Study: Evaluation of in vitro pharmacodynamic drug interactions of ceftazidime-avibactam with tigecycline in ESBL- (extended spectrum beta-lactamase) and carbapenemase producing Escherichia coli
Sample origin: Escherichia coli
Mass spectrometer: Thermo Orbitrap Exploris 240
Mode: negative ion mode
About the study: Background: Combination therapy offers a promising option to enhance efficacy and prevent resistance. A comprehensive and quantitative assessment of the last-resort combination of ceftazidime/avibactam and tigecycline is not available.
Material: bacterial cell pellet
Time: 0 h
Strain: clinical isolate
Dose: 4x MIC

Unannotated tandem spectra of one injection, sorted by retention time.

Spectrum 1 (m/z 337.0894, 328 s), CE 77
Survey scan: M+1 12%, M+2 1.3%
m/z	58.6956	61.1194	61.9886	193.0464	237.7560
I	24	20	100	25	25

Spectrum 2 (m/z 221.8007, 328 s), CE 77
m/z	59.0139	61.9886	123.9023	221.8006
I	5	31	100	7

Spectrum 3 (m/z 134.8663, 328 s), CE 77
m/z	42.0351	52.9625	134.8656
I	1	1	100

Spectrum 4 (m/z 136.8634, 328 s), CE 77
m/z	46.0016	88.0806	136.8631
I	5	3	100

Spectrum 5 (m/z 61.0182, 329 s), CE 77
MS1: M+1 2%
m/z	61.0182
I	100

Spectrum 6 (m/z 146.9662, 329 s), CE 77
m/z	45.9935	61.9885
I	4	100

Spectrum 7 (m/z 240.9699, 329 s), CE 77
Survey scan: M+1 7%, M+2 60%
m/z	59.0139	83.6265	184.6290
I	100	4	4

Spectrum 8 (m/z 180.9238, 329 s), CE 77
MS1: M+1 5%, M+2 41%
m/z	41.0147	83.0253	112.9228	139.0257	144.8516	180.9238
I	11	100	8	6	6	20

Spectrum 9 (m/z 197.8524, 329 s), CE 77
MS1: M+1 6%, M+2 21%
m/z	61.9885
I	100

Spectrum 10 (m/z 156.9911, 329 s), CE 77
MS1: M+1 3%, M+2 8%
m/z	44.9327	56.0597	59.0139	112.9230
I	8	9	100	20

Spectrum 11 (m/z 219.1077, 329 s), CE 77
m/z	56.8724	59.0139	97.1112	133.6853	137.1048	210.6131
I	6	14	6	6	100	6

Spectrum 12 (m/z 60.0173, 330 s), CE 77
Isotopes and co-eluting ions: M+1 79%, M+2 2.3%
m/z	60.0173
I	100

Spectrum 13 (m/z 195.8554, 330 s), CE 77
m/z	61.9884
I	100

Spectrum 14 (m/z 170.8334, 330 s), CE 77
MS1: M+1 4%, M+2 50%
m/z	40.5731	47.0622	71.5931	128.2634	132.7493	168.7241	170.8336
I	8	6	7	7	6	7	100

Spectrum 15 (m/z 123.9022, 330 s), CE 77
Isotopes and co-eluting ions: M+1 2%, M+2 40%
m/z	63.2300	105.3292	118.7250	123.9022
I	4	4	4	100

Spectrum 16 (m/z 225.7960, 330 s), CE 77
m/z	61.9884	123.9029	125.9000	127.8976	225.7965
I	10	28	100	24	18

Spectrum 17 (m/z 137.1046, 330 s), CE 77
m/z	90.0959	137.1048
I	1	100

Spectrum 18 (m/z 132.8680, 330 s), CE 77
m/z	117.1497	132.8681
I	1	100

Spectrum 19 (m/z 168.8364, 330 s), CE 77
m/z	50.7960	82.6780	127.7290	131.7964	152.2836	168.8363
I	14	14	17	13	16	100

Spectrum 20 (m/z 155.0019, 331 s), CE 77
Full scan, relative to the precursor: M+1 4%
m/z	53.4916	82.9059	91.7847
I	87	100	93

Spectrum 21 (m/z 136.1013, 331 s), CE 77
m/z	59.0007	129.0096	134.1349	136.1007
I	7	7	8	100

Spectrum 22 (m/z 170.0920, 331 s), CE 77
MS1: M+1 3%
m/z	72.0092	97.0758	109.0760	153.0655	170.0921
I	41	13	14	100	57

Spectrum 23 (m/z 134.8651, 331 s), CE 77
m/z	41.0584	42.9462	42.9878	98.0842	134.8656
I	1	1	1	1	100

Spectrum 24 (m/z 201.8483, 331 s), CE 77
m/z	45.9935	46.4954	59.0139	60.3823	61.9884	70.7534	112.2702	199.3806
I	5	4	32	5	100	5	4	4

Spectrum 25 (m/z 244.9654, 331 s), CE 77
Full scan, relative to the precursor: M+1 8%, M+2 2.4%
m/z	59.0139	92.5806	104.4853	125.6189	152.9121	182.5952
I	100	9	9	9	11	11

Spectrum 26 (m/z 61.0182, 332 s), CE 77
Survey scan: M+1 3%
m/z	61.0182
I	100

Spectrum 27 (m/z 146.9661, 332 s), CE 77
m/z	45.9936	61.9885
I	5	100

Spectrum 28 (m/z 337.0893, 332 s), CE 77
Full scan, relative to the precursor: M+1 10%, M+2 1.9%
m/z	61.9885	77.9698	115.9274	179.2240
I	100	27	28	25

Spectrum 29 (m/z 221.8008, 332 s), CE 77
m/z	59.0138	61.9884	112.0929	123.9022	221.8009
I	5	36	5	100	14

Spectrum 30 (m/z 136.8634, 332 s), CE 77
m/z	88.0801	90.0958	136.8630
I	4	5	100

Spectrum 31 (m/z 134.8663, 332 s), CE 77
m/z	64.7782	96.8343	134.8656
I	1	1	100

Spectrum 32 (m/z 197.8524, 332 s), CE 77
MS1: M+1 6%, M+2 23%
m/z	61.9885
I	100

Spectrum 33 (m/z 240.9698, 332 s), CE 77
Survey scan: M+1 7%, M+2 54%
m/z	59.0139
I	100

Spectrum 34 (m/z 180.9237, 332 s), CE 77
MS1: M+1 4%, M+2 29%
m/z	41.0146	43.0611	83.0253	112.9226	180.9239
I	13	8	100	9	20

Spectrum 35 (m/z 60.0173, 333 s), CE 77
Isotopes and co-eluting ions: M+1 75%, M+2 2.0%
m/z	60.0173
I	100

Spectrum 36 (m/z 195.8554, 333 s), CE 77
m/z	61.9885
I	100

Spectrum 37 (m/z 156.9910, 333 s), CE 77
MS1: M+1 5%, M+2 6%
m/z	59.0140	112.9230
I	100	15

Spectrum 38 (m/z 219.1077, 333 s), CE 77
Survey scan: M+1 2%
m/z	59.0139	137.1048
I	8	100

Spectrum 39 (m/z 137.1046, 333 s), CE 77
m/z	136.8629	137.0681	137.0765	137.1047
I	7	1	1	100

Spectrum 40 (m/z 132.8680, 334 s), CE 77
m/z	47.0479	132.8681
I	1	100

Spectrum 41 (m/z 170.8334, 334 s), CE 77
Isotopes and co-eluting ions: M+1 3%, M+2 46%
m/z	47.8315	55.9543	79.8569	170.8333
I	7	7	8	100

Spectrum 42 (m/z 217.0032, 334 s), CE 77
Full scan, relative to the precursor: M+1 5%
m/z	59.0139	98.0878	174.9928	217.0035
I	100	4	26	6

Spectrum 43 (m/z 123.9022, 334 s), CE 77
m/z	51.0047	117.2183	123.9022
I	3	3	100

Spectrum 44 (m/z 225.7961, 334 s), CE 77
m/z	61.9887	123.9025	125.9001	127.8979	128.8462	225.7967
I	9	25	100	21	5	20

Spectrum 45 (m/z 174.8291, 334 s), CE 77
m/z	42.3733	44.5211	51.3440	57.8859	59.7642	66.1976	80.6829	122.9938	174.8288
I	22	26	23	20	21	20	24	24	100

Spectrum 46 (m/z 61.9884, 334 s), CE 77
m/z	45.9935	61.9885
I	7	100

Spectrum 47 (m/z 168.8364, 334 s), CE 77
m/z	66.8763	68.4616	116.0463	168.8366
I	6	6	8	100

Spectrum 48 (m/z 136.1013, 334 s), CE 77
m/z	41.9096	87.7115	136.1009
I	4	5	100

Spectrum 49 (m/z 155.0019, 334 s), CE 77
m/z	41.9986	52.9455	70.9795	111.0202	138.8414
I	42	35	33	100	36

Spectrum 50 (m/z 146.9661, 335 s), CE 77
m/z	61.9885
I	100

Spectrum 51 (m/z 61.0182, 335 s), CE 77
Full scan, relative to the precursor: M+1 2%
m/z	61.0182
I	100

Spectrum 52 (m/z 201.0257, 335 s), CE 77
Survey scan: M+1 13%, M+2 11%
m/z	59.0140	61.9886	157.0363	201.0266
I	100	7	6	6

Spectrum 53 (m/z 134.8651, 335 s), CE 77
m/z	69.0517	134.8656
I	1	100

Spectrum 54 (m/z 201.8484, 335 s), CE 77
m/z	45.9935	59.0140	60.0174	61.9885	172.8336
I	5	30	7	100	5

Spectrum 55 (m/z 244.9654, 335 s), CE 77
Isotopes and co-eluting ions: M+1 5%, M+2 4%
m/z	55.2176	59.0139	68.1383	86.3370	97.5896	132.0622	134.4109	166.5880
I	7	100	8	7	8	7	8	8

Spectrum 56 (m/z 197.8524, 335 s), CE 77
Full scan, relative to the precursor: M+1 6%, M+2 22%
m/z	61.9885
I	100

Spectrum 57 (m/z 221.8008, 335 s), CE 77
m/z	61.9885	123.9023	221.8005
I	46	100	14

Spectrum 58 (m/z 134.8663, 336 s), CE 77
m/z	131.3293	134.8656
I	1	100

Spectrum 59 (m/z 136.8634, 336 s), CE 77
m/z	136.8630	137.0685	137.0771	137.1047	137.1264
I	6	1	1	100	1

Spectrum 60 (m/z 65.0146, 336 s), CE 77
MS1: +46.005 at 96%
m/z	44.2501	65.0146
I	5	100
